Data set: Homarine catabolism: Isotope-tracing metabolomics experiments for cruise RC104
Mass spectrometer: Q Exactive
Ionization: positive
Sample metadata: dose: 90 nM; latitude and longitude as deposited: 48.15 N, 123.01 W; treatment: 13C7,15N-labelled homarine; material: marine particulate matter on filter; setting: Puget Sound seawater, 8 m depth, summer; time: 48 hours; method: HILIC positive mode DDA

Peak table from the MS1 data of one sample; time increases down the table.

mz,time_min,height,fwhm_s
183.160,8.43,1.1e4,44
185.077,8.43,1.1e4,29
132.077,8.43,9.1e3,11
181.031,8.45,4.1e4,15
196.108,8.45,2.8e4,15
93.058,8.45,2.3e4,22
138.140,8.45,2.0e4,11
213.094,8.45,1.4e4,22
179.162,8.45,1.2e4,34
318.137,8.45,1.2e4,21
158.986,8.45,1.1e4,18
229.199,8.45,9.2e3,11
208.100,8.47,4.7e4,27
158.081,8.47,3.7e4,17
84.058,8.47,3.6e4,10
186.112,8.47,2.4e4,33
318.112,8.47,2.1e4,32
207.059,8.47,1.9e4,23
313.000,8.47,1.7e4,29
83.056,8.47,1.4e4,11
188.037,8.47,1.2e4,13
299.123,8.47,1.1e4,16
378.106,8.47,1.1e4,16
96.958,8.47,1.1e4,21
138.036,8.47,1.1e4,20
138.032,8.47,7.9e3,12
137.636,8.50,4.6e4,18
275.091,8.50,2.4e4,28
139.072,8.50,1.8e4,15
103.087,8.50,1.8e4,37
134.081,8.50,1.5e4,10
117.066,8.50,1.2e4,71
536.165,8.50,9.7e3,15
244.263,8.50,7.9e3,9
180.124,8.52,5.0e4,20
266.074,8.52,2.9e4,21
138.024,8.52,1.9e4,17
116.058,8.52,1.2e4,20
180.118,8.52,9.3e3,14
145.078,8.52,8.9e3,7
83.257,8.52,7.7e3,18
288.289,8.52,7.6e3,10
138.969,8.52,7.6e3,10
204.105,8.54,2.8e4,16
113.048,8.54,2.6e4,11
236.160,8.54,2.4e4,11
163.098,8.54,1.9e4,17
179.121,8.54,1.5e4,22
267.155,8.54,1.3e4,20
181.121,8.56,4.2e4,22
84.058,8.56,4.2e4,14
124.897,8.56,4.0e4,12
126.895,8.56,3.8e4,12
176.105,8.56,3.4e4,14
216.097,8.56,1.7e4,18
226.946,8.56,1.4e4,16
165.924,8.56,1.2e4,53
177.494,8.56,9.8e3,24
160.108,8.58,5.2e4,32
220.133,8.58,2.3e4,110
121.040,8.58,1.8e4,20
226.107,8.58,1.5e4,53
167.922,8.58,1.5e4,23
245.090,8.58,1.4e4,16
290.859,8.58,1.3e4,49
140.871,8.58,1.2e4,12
258.108,8.58,1.2e4,18
328.160,8.58,1.1e4,26
178.724,8.58,9.3e3,13
159.076,8.60,4.0e4,25
88.040,8.60,2.5e4,22
149.971,8.60,1.7e4,13
147.973,8.60,1.7e4,9
333.165,8.60,1.2e4,16
142.869,8.60,1.0e4,8
126.077,8.60,1.0e4,42
257.149,8.62,4.0e4,133
179.104,8.62,3.1e4,17
185.092,8.62,2.5e4,20
198.128,8.62,2.0e4,21
244.118,8.62,1.8e4,79
89.079,8.62,1.5e4,16
222.097,8.62,1.4e4,44
290.268,8.62,1.3e4,81
202.931,8.62,1.2e4,27
147.084,8.62,8.0e3,14
241.960,8.64,4.3e4,51
165.064,8.64,3.5e4,24
84.081,8.64,2.6e4,22
102.055,8.64,2.4e4,20
341.830,8.64,1.6e4,45
82.066,8.64,1.6e4,35
95.049,8.64,1.5e4,9
149.094,8.64,1.4e4,30
186.076,8.64,1.3e4,22
179.073,8.64,8.1e3,8
83.047,8.64,7.7e3,16
245.096,8.67,3.9e4,20
213.094,8.67,1.4e4,24
246.992,8.67,1.3e4,12
610.698,8.67,1.3e4,7
607.741,8.67,1.1e4,21
181.163,8.67,1.0e4,22
201.134,8.67,1.0e4,17
425.787,8.67,1.0e4,12
100.040,8.69,6.3e4,19
285.904,8.69,2.8e4,42
204.086,8.69,2.6e4,46
60.058,8.69,2.5e4,14
116.985,8.69,2.5e4,16
397.756,8.69,2.2e4,12
312.887,8.69,2.0e4,10
603.745,8.69,1.8e4,14
181.048,8.69,1.5e4,69
199.144,8.69,1.4e4,18
223.096,8.69,1.2e4,115
443.738,8.69,1.2e4,18
336.165,8.69,1.0e4,33
133.105,8.69,1.0e4,9
261.143,8.69,9.7e3,9
309.872,8.69,9.1e3,12
156.149,8.69,9.0e3,28
283.906,8.71,4.4e4,47
143.525,8.71,3.8e4,12
142.640,8.71,3.8e4,15
172.133,8.71,3.0e4,20
199.037,8.71,2.8e4,50
605.743,8.71,2.8e4,10
114.987,8.71,2.5e4,15
178.122,8.71,2.5e4,24
281.908,8.71,2.3e4,23
310.889,8.71,2.2e4,13
228.981,8.71,2.0e4,15
299.884,8.71,1.6e4,46
228.207,8.71,1.2e4,33
98.073,8.71,1.1e4,7
173.128,8.71,1.1e4,54
471.354,8.71,1.0e4,14
245.149,8.71,9.8e3,18
440.781,8.71,9.6e3,11
279.159,8.71,9.2e3,9
206.138,8.73,4.4e4,13
243.958,8.73,4.1e4,49
198.112,8.73,1.8e4,16
339.832,8.73,1.8e4,13
395.758,8.73,1.6e4,14
399.754,8.73,1.6e4,38
238.128,8.73,1.5e4,12
112.076,8.73,1.3e4,76
154.062,8.73,1.3e4,15
248.990,8.73,1.2e4,22
140.997,8.73,1.1e4,34
186.954,8.76,2.7e4,17
163.109,8.76,2.3e4,17
189.160,8.76,2.3e4,42
200.128,8.76,1.4e4,53
103.051,8.76,1.4e4,40
384.402,8.76,1.4e4,64
116.002,8.76,1.1e4,35
297.886,8.76,1.0e4,17
204.964,8.76,1.0e4,41
143.525,8.78,1.7e4,7
141.113,8.78,1.3e4,63
209.084,8.78,1.2e4,18
157.170,8.78,1.1e4,17
140.037,8.80,3.7e4,28
197.128,8.80,1.6e4,30
99.044,8.80,1.4e4,11
155.060,8.80,1.3e4,19
100.086,8.80,1.3e4,62
229.199,8.80,1.2e4,30
142.123,8.80,9.1e3,22
159.065,8.82,3.0e4,20
110.035,8.82,1.8e4,21
182.031,8.82,9.5e3,10
286.864,8.82,8.9e3,9
190.012,8.82,8.8e3,8
301.882,8.82,7.7e3,17
240.162,8.84,4.4e4,19
95.049,8.84,1.8e4,17
183.062,8.84,1.7e4,15
222.112,8.84,1.2e4,97
212.074,8.84,1.1e4,9
196.037,8.84,1.0e4,19
340.123,8.86,3.2e4,21
294.202,8.86,2.8e4,18
150.101,8.86,2.2e4,30
80.050,8.86,1.9e4,50
262.145,8.86,1.9e4,17
182.078,8.86,1.2e4,49
117.102,8.86,8.7e3,53
135.030,8.88,4.1e4,14
239.159,8.88,3.9e4,15
241.159,8.88,3.2e4,17
184.956,8.88,3.0e4,45
229.978,8.88,2.8e4,49
238.093,8.88,2.4e4,41
198.079,8.88,1.9e4,16
339.126,8.88,1.4e4,12
131.118,8.88,1.4e4,90
